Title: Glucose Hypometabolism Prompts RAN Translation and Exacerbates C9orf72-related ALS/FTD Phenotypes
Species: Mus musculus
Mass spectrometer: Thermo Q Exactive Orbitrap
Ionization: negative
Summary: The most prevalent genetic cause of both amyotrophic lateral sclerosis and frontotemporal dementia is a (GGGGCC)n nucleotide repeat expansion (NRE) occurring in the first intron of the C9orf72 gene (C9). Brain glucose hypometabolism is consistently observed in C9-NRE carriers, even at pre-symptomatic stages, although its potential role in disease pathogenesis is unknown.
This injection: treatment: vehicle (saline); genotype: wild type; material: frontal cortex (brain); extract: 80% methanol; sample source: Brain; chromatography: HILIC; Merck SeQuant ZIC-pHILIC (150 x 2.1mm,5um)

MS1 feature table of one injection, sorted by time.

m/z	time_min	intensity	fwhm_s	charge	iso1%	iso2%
166.054	9.97	4.1e4	24	-	-	-
223.020	9.97	3.3e4	11	-	-	-
112.023	9.97	2.7e4	15	-	-	-
124.051	9.97	2.6e4	10	-	-	-
108.012	9.99	2.8e5	11	-	-	-
232.979	9.99	2.7e5	18	-	-	-
437.070	9.99	2.6e5	9	-	-	-
208.934	9.99	2.1e5	17	-	-	-
99.006	9.99	2.1e5	22	-	-	-
383.046	9.99	2.0e5	16	1	17	-
419.008	9.99	1.7e5	7	-	-	-
161.009	9.99	1.6e5	19	-	-	-
194.906	9.99	1.5e5	12	-	-	-
401.057	9.99	1.1e5	12	-	-	-
381.031	9.99	1.1e5	11	-	-	-
364.984	9.99	1.1e5	11	-	-	-
496.985	9.99	9.5e4	7	-	-	-
390.981	9.99	7.9e4	12	-	-	-
442.962	9.99	5.2e4	9	-	-	-
435.054	9.99	4.4e4	6	-	-	-
243.062	9.99	4.2e4	10	-	-	-
382.995	9.99	4.1e4	10	-	-	-
170.046	9.99	3.2e4	15	-	-	-
272.883	9.99	2.9e4	7	-	-	-
88.012	9.99	2.3e4	19	-	-	-
191.067	10.01	1.3e5	12	-	-	-
120.012	10.01	9.3e4	26	-	-	-
320.092	10.01	8.7e4	10	-	-	-
210.931	10.01	8.6e4	17	-	-	-
193.023	10.01	6.0e4	32	-	-	-
88.988	10.01	3.5e4	29	-	-	-
419.059	10.01	2.8e4	5	-	-	-
116.928	10.01	2.8e4	11	-	-	-
209.989	10.01	2.7e4	8	-	-	-
312.039	10.01	2.5e4	12	-	-	-
238.050	10.01	2.4e4	6	-	-	-
170.997	10.03	2.0e5	23	-	-	-
149.045	10.03	1.4e5	10	-	-	-
166.018	10.03	1.2e5	35	-	-	-
137.986	10.03	1.1e5	36	-	-	-
300.131	10.03	9.0e4	6	-	-	-
320.026	10.03	8.4e4	6	-	-	-
218.078	10.03	8.1e4	10	-	-	-
300.039	10.03	7.1e4	15	-	-	-
306.076	10.03	6.3e4	22	-	-	-
320.062	10.03	5.6e4	22	-	-	-
397.004	10.03	5.5e4	5	-	-	-
321.023	10.03	5.2e4	7	-	-	-
167.013	10.03	4.3e4	7	-	-	-
265.020	10.03	3.3e4	9	-	-	-
139.007	10.03	3.3e4	17	-	-	-
359.048	10.03	3.3e4	5	-	-	-
218.030	10.03	3.2e4	21	-	-	-
226.039	10.03	3.0e4	8	-	-	-
215.056	10.03	3.0e4	23	-	-	-
313.112	10.05	3.2e5	11	1	9	-
245.114	10.05	1.8e5	7	-	-	-
375.949	10.05	1.6e5	6	-	-	-
336.105	10.05	1.6e5	8	-	-	-
365.135	10.05	1.5e5	12	1	16	-
152.996	10.05	1.5e5	10	-	-	-
299.969	10.05	1.2e5	6	-	-	-
148.033	10.05	1.1e5	57	-	-	-
191.056	10.05	1.1e5	10	-	-	-
279.076	10.05	1.0e5	11	-	-	-
372.970	10.05	9.8e4	19	-	-	-
298.971	10.05	9.2e4	7	-	-	-
345.023	10.05	6.7e4	6	-	-	-
127.003	10.05	6.3e4	82	-	-	-
202.072	10.05	5.8e4	8	-	-	-
189.077	10.05	4.6e4	40	-	-	-
371.974	10.05	4.4e4	13	-	-	-
216.087	10.05	4.2e4	12	-	-	-
360.087	10.05	3.6e4	24	-	-	-
257.176	10.05	3.3e4	32	-	-	-
172.061	10.05	2.8e4	7	-	-	-
294.054	10.05	2.3e4	6	-	-	-
439.055	10.07	9.3e4	6	-	-	-
161.056	10.07	7.0e4	11	-	-	-
490.150	10.07	3.9e4	7	-	-	-
120.038	10.09	2.8e5	112	-	-	-
124.040	10.09	2.6e5	127	-	-	-
79.957	10.09	2.3e5	5	-	-	-
156.001	10.09	1.7e5	105	-	-	-
174.088	10.09	1.0e5	10	-	-	-
125.900	10.09	8.2e4	21	-	-	-
151.061	10.09	7.9e4	24	-	-	-
137.036	10.09	7.4e4	8	-	-	-
401.946	10.09	7.1e4	5	-	-	-
184.061	10.09	6.4e4	34	-	-	-
396.018	10.09	6.1e4	6	-	-	-
275.088	10.09	5.2e4	6	-	-	-
126.056	10.09	3.2e4	29	-	-	-
122.025	10.11	1.7e5	30	-	-	-
167.043	10.11	7.9e4	11	-	-	-
771.061	10.11	6.2e4	22	-	-	-
127.897	10.11	4.6e4	49	-	-	-
119.025	10.11	4.6e4	74	-	-	-
211.001	10.13	2.7e5	11	-	-	-
114.936	10.13	1.6e5	163	-	-	-
